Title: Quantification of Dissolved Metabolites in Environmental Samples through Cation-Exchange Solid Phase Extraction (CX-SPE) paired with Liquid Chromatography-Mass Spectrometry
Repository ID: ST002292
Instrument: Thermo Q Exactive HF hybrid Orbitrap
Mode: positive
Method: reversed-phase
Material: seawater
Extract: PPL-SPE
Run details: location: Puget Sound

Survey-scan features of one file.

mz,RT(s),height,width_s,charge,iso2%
102.034,37,1.5e8,1,-,-
139.018,37,4.0e7,1,-,-
122.547,37,2.4e7,1,-,-
102.536,37,1.3e7,1,-,-
110.020,37,7.4e6,2,-,-
104.031,37,4.3e6,1,-,-
182.985,37,4.2e6,1,-,-
114.017,37,2.9e6,1,-,-
123.049,37,2.9e6,2,-,-
131.534,37,2.1e6,2,-,-
181.014,37,1.7e6,2,-,-
226.012,37,9.9e5,1,-,-
129.040,37,8.1e5,1,-,-
109.023,37,6.2e5,2,-,-
167.013,38,1.5e8,1,-,-
125.986,38,7.0e7,1,1,-
128.019,38,3.4e7,2,1,12
145.035,38,3.2e7,1,-,-
141.051,38,2.7e7,2,-,-
242.000,38,2.3e7,1,1,29
111.021,38,1.7e7,1,-,-
143.040,38,1.7e7,1,-,-
208.039,38,1.6e7,1,-,-
111.039,38,1.3e7,1,-,-
223.989,38,1.2e7,1,-,-
139.988,38,1.1e7,1,-,-
169.046,38,9.1e6,1,-,-
262.050,38,7.2e6,1,-,-
112.007,38,7.0e6,1,-,-
154.990,38,6.7e6,1,-,-
118.065,38,6.6e6,2,-,-
130.008,38,6.3e6,1,-,-
188.062,38,5.9e6,1,-,-
112.018,38,5.9e6,1,-,-
111.010,38,5.6e6,1,-,-
90.526,38,5.5e6,1,-,-
172.956,38,5.0e6,1,-,-
231.971,38,4.7e6,2,-,-
139.527,38,4.6e6,1,-,-
156.991,38,4.4e6,2,-,-
